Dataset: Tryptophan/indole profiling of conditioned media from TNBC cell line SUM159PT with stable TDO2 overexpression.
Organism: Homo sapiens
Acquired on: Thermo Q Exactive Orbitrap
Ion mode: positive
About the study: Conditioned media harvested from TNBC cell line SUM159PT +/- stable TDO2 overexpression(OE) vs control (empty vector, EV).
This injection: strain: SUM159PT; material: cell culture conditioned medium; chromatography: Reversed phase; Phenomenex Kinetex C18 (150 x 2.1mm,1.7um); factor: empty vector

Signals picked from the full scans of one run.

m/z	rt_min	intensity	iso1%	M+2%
255.232	2.18	5.6e3	-	-
272.222	2.18	6.5e4	16	-
300.289	2.18	9.3e3	20	-
316.186	2.18	6.2e3	-	-
311.269	2.18	5.1e3	-	-
271.226	2.18	4.7e3	-	-
360.362	2.18	4.7e3	-	-
198.185	2.18	4.1e3	-	-
430.389	2.18	3.9e3	-	-
156.042	2.18	3.4e3	-	-
209.153	2.20	6.2e3	-	-
269.258	2.20	4.0e3	-	-
267.172	2.21	4.7e5	14	-
289.153	2.21	1.4e5	12	-
330.180	2.21	8.3e4	15	-
312.229	2.21	5.6e4	17	-
74.096	2.21	5.4e4	-	-
98.984	2.21	3.3e4	-	-
253.227	2.21	2.9e4	12	-
140.011	2.21	2.5e4	-	-
211.109	2.21	2.4e4	-	-
299.219	2.21	1.6e4	-	-
122.924	2.21	1.4e4	-	-
79.990	2.21	7.5e3	-	-
112.018	2.21	7.1e3	-	-
249.185	2.21	7.0e3	-	-
343.245	2.21	6.9e3	-	-
106.950	2.21	4.1e3	-	-
274.873	2.21	3.7e3	-	-
105.042	2.22	4.7e5	-	-
80.948	2.22	6.9e4	-	-
365.136	2.22	5.7e4	21	-
89.068	2.22	5.7e4	5	-
241.177	2.22	3.7e4	-	-
200.201	2.22	2.8e4	-	-
219.195	2.22	2.7e4	-	-
163.075	2.22	1.2e4	-	-
335.219	2.22	1.0e4	20	-
236.222	2.22	9.7e3	-	-
135.003	2.22	9.0e3	-	-
241.227	2.22	4.9e3	-	-
74.096	2.23	4.7e4	-	-
104.107	2.23	2.0e4	-	-
343.154	2.23	5.9e3	-	-
399.250	2.24	3.6e4	-	-
421.232	2.24	3.1e4	-	-
84.058	2.26	4.2e3	-	-
301.141	2.27	4.4e4	19	-
279.159	2.27	3.3e4	18	-
149.023	2.27	1.4e4	-	-
342.167	2.27	5.1e3	-	-
317.115	2.28	9.8e3	-	-
89.069	2.29	5.6e4	-	-
214.216	2.29	5.2e3	-	-
357.261	2.29	1.0e4	-	-
401.287	2.29	6.2e3	-	-
396.332	2.29	3.2e3	-	-
104.107	2.30	3.1e4	-	-
313.235	2.30	1.7e4	-	-
291.252	2.30	4.1e3	-	-
247.226	2.30	3.8e3	-	-
179.093	2.30	3.1e3	-	-
269.208	2.31	6.2e3	-	-
258.242	2.31	5.0e3	-	-
283.263	2.32	5.2e3	-	-
272.258	2.33	3.8e3	-	-
312.326	2.34	6.9e3	-	-
250.177	2.35	5.0e3	-	-
338.341	2.35	3.1e5	24	2
463.302	2.37	3.3e3	-	-
80.948	2.38	1.1e5	-	-
90.977	2.38	8.1e4	-	-
74.096	2.38	7.1e4	-	-
89.068	2.38	6.9e4	-	-
102.128	2.38	3.7e4	-	-
132.003	2.38	3.2e4	-	-
158.964	2.38	2.9e4	-	-
69.045	2.38	2.5e4	-	-
84.057	2.38	1.3e4	-	-
148.935	2.38	7.6e3	-	-
419.277	2.38	5.9e3	-	-
879.496	2.38	5.8e3	-	-
375.250	2.38	5.6e3	-	-
225.196	2.38	3.4e3	-	-
226.951	2.39	2.4e4	-	-
216.923	2.39	1.4e4	-	-
123.971	2.39	1.1e4	-	-
832.580	2.39	7.9e3	57	-
758.566	2.39	7.3e3	-	-
214.216	2.39	6.8e3	-	-
140.068	2.39	5.6e3	-	-
173.078	2.39	5.5e3	-	-
230.248	2.39	4.9e3	-	-
218.920	2.39	4.7e3	-	-
840.525	2.39	4.5e3	-	-
147.984	2.39	4.4e3	-	-
150.128	2.39	4.2e3	-	-
553.389	2.39	3.8e3	34	-
87.398	2.39	3.8e3	-	-
831.497	2.39	3.8e3	-	-
531.407	2.39	3.7e3	-	-
254.247	2.39	3.7e3	-	-
850.554	2.39	3.4e3	-	-
81.617	2.39	3.3e3	-	-
105.042	2.40	3.7e5	-	-
281.258	2.40	6.6e3	-	-
415.303	2.40	4.5e3	-	-
788.520	2.40	4.1e3	-	-
188.957	2.40	3.1e3	-	-
371.276	2.41	6.9e3	-	-
341.266	2.41	3.4e3	-	-
366.321	2.41	3.4e3	-	-
327.250	2.41	1.2e4	24	-
305.268	2.41	4.3e3	-	-
84.058	2.42	7.6e3	-	-
283.224	2.42	4.7e3	-	-
261.242	2.42	4.5e3	-	-
206.894	2.42	3.6e3	-	-
90.977	2.43	6.0e4	-	-
104.107	2.43	2.2e4	-	-
228.232	2.43	8.5e3	-	-
311.219	2.43	7.7e3	-	-
112.087	2.43	3.1e3	-	-
767.541	2.44	4.9e3	-	-
251.046	2.44	4.1e3	-	-
81.617	2.45	3.1e3	-	-
83.058	2.46	9.4e3	-	-
90.977	2.46	5.6e4	-	-
84.064	2.46	5.3e4	-	-
556.441	2.46	6.8e3	-	-
561.397	2.46	3.3e3	-	-
80.948	2.48	9.7e4	-	-
84.064	2.48	6.9e4	-	-
74.096	2.48	6.8e4	-	-
429.318	2.48	5.1e4	28	-
468.389	2.48	2.9e4	26	-
424.363	2.48	2.6e4	34	-
473.344	2.48	2.3e4	29	-
104.107	2.48	1.8e4	-	-
512.415	2.48	1.5e4	32	-
517.370	2.48	7.5e3	30	-
407.336	2.48	7.5e3	-	-
452.394	2.48	6.0e3	-	-
496.420	2.48	5.6e3	-	-
87.398	2.48	4.7e3	-	-
451.362	2.48	4.0e3	-	-
65.019	2.48	3.6e3	-	-
294.939	2.48	3.6e3	-	-
195.123	2.48	3.5e3	-	-
86.096	2.49	3.7e3	-	-
242.925	2.49	3.2e3	-	-
80.948	2.51	9.0e4	-	-
74.096	2.51	6.4e4	-	-
90.977	2.51	6.1e4	-	-
385.292	2.51	4.1e4	-	-
380.337	2.51	3.0e4	20	-
341.266	2.51	2.5e4	26	-
363.310	2.51	1.3e4	19	-
408.368	2.51	9.1e3	-	-
162.907	2.51	7.3e3	-	-
151.096	2.51	4.7e3	-	-
364.342	2.51	4.1e3	-	-
336.310	2.52	8.8e3	-	-
84.058	2.52	7.5e3	-	-
122.924	2.52	4.9e3	-	-
80.948	2.54	6.7e4	-	-
84.057	2.54	1.0e4	-	-
336.326	2.54	4.5e3	-	-
319.284	2.55	7.3e3	-	-
342.270	2.55	5.4e3	-	-
297.240	2.57	7.8e3	-	-
275.258	2.57	7.2e3	-	-
352.321	2.58	6.5e3	-	-
228.232	2.58	4.7e3	-	-
374.303	2.58	4.1e3	-	-
854.494	2.58	1.1e4	-	-
878.493	2.58	8.9e3	-	-
809.515	2.58	4.9e3	-	-
87.398	2.58	4.7e3	-	-
399.358	2.58	3.4e3	-	-
768.589	2.59	4.2e3	-	-
526.431	2.62	6.0e3	42	-
531.386	2.62	4.0e3	-	-
570.457	2.62	3.5e3	-	-
89.069	2.63	4.5e4	-	-
394.352	2.64	3.1e4	26	-
443.334	2.64	2.7e4	24	-
438.378	2.64	1.6e4	27	-
195.123	2.64	7.0e3	-	-
421.352	2.64	5.5e3	-	-
84.064	2.65	7.4e4	2	-
74.096	2.65	5.4e4	-	-
399.308	2.65	4.0e4	22	3
377.326	2.65	1.5e4	-	-
84.057	2.65	1.2e4	-	-
482.404	2.65	1.0e4	-	-
487.360	2.65	8.5e3	29	-
422.383	2.65	6.9e3	37	-
466.410	2.65	4.2e3	-	-
130.533	2.65	4.1e3	-	-
